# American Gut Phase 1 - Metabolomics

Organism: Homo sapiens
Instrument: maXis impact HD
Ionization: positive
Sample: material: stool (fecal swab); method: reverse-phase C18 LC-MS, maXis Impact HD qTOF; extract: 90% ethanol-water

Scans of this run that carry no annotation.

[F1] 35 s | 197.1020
<mass>78.8785 83.0466 96.0436 101.0556 154.9640 172.9728 174.9679 184.0483 185.9463 192.9125</mass>
<intensity>211 189 1000 395 132 132 179 147 126 137</intensity>

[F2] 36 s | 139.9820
<mass>107.0345 111.9657 126.9695 139.9798</mass>
<intensity>542 542 333 1000</intensity>

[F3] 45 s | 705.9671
<mass>222.0365 318.9326 348.7740 497.9826 518.0057 533.9448 602.0204 622.0300 641.9843 644.0107</mass>
<intensity>53 72 87 65 103 53 156 67 82 1000</intensity>

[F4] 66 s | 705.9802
<mass>84.9079 413.9784 500.9257 582.0096 602.0215 603.0115 644.0140 645.0143 685.9741 705.9872</mass>
<intensity>107 100 94 94 201 157 1000 184 184 508</intensity>

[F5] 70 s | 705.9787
<mass>84.0557 352.8964 388.9114 553.1658 602.0280 618.0064 644.0108 645.0128 666.9942 705.9890</mass>
<intensity>108 95 115 115 459 148 1000 148 115 623</intensity>

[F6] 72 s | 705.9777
<mass>80.9446 167.9984 287.9472 335.7798 528.9170 602.0223 644.0137 645.0220 685.9658 705.9846</mass>
<intensity>65 77 56 59 70 241 1000 113 81 396</intensity>

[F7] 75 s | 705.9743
<mass>274.9276 312.0941 400.4559 546.1943 582.0056 602.0250 627.4845 644.0125 645.0151 650.7080</mass>
<intensity>100 85 79 85 100 296 103 1000 115 76</intensity>

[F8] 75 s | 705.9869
<mass>212.8491 267.9307 518.3311 602.0246 603.4899 632.9042 644.0092 645.0306 685.9696 705.9832</mass>
<intensity>80 99 111 142 108 82 1000 344 119 460</intensity>

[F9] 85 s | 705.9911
<mass>178.9273 314.8524 358.0706 515.8912 517.9933 538.0005 582.0041 603.0222 644.0146 645.0045</mass>
<intensity>94 85 110 75 81 100 85 119 1000 144</intensity>

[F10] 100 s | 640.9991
<mass>189.0531 221.1035 245.9313 247.9929 334.9422 340.0804 393.9603 404.0770 524.8423 582.0192</mass>
<intensity>611 556 778 778 1000 639 778 583 611 667</intensity>

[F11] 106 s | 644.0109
<mass>247.9976 376.9594 475.0860 538.0066 542.0119 589.2726 602.0169 631.9382 641.0049 644.0137</mass>
<intensity>33 29 35 30 31 36 44 31 132 1000</intensity>

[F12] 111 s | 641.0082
<mass>355.1257 377.9873 382.1600 489.0049 541.0094 582.0303 592.0475 602.0228 606.1951 631.4725</mass>
<intensity>382 691 500 471 368 456 441 1000 368 485</intensity>

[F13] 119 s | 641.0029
<mass>187.9397 212.0514 297.0640 402.8212 409.4888 494.8506 518.0123 598.3511 637.9836 641.0043</mass>
<intensity>277 456 287 346 277 277 287 297 327 1000</intensity>

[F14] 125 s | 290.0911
<mass>189.1208 199.0619 203.0845 214.1061 225.1207 227.2018 231.0838 235.1096 275.1159 290.0927</mass>
<intensity>231 179 179 209 187 172 306 328 224 1000</intensity>

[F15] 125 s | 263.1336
<mass>261.1292 263.1368</mass>
<intensity>1000 229</intensity>

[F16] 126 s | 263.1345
<mass>163.0867 261.1299 263.1350</mass>
<intensity>40 1000 283</intensity>

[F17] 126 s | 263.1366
<mass>110.9123 167.1020 173.0871 261.1285 263.1368</mass>
<intensity>52 41 57 1000 303</intensity>

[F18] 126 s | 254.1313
<mass>89.0585 102.9981 103.0377 131.0687 133.0845 147.0686 177.1102 207.1218 235.1198 239.1483</mass>
<intensity>443 62 198 62 497 73 74 140 76 1000</intensity>

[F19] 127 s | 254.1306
<mass>87.0413 89.0573 103.0362 121.0835 133.0857 140.0394 147.0648 151.0984 207.1199 239.1488</mass>
<intensity>177 544 337 207 351 67 83 137 236 1000</intensity>

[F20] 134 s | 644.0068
<mass>270.9767 329.1311 582.0154 602.0315 639.9788 640.7275 641.0064 641.2272 641.4871 644.0109</mass>
<intensity>99 104 107 152 94 88 91 80 78 1000</intensity>

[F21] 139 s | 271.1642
<mass>128.1394 164.9853 168.9209 171.0408 173.1011 209.0326 229.0012 248.0219 248.9980 271.1674</mass>
<intensity>57 57 65 96 60 81 91 60 73 1000</intensity>

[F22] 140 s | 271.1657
<mass>101.0584 122.0832 123.9922 128.1022 176.0273 185.0406 219.1392 255.1049 260.8843 271.1651</mass>
<intensity>129 120 83 74 74 77 77 123 83 1000</intensity>

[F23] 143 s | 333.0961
<mass>197.2111 227.2006 233.0710 275.1098 276.1123 277.0900 287.1096 288.1135 290.0516 331.2177</mass>
<intensity>58 57 60 1000 115 83 95 69 51 87</intensity>

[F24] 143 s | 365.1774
<mass>128.0757 136.0778 149.0217 214.8777 321.1184 347.1682 349.2007 363.1239 363.1769 365.1751</mass>
<intensity>89 98 132 98 98 521 110 101 98 1000</intensity>

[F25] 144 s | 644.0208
<mass>153.0959 187.0596 307.1047 343.7197 375.0931 511.9963 567.8080 602.0223 602.6850 641.0092</mass>
<intensity>706 471 573 441 412 456 397 662 471 1000</intensity>

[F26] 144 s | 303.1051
<mass>81.0337 110.0733 123.8916 187.0659 205.0416 217.1010 259.0179 267.1395 286.1684 303.1046</mass>
<intensity>88 101 101 129 91 114 88 85 110 1000</intensity>

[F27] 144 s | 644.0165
<mass>97.0280 227.9643 335.1108 433.5001 541.9982 573.1182 602.0210 613.0508 641.0093 644.0153</mass>
<intensity>124 112 97 86 94 94 159 91 165 1000</intensity>

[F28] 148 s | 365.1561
<mass>363.1617 365.1564</mass>
<intensity>1000 454</intensity>

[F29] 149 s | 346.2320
<mass>89.0590 133.0856 177.1120 221.1387 327.2005 328.2036 329.2034 344.2300</mass>
<intensity>439 404 136 46 1000 316 55 58</intensity>

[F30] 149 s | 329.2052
<mass>89.0595 90.0640 91.0731 133.0851 134.0872 177.1105 178.1157 283.1722 327.2009 329.2072</mass>
<intensity>1000 56 42 865 133 357 63 59 954 47</intensity>
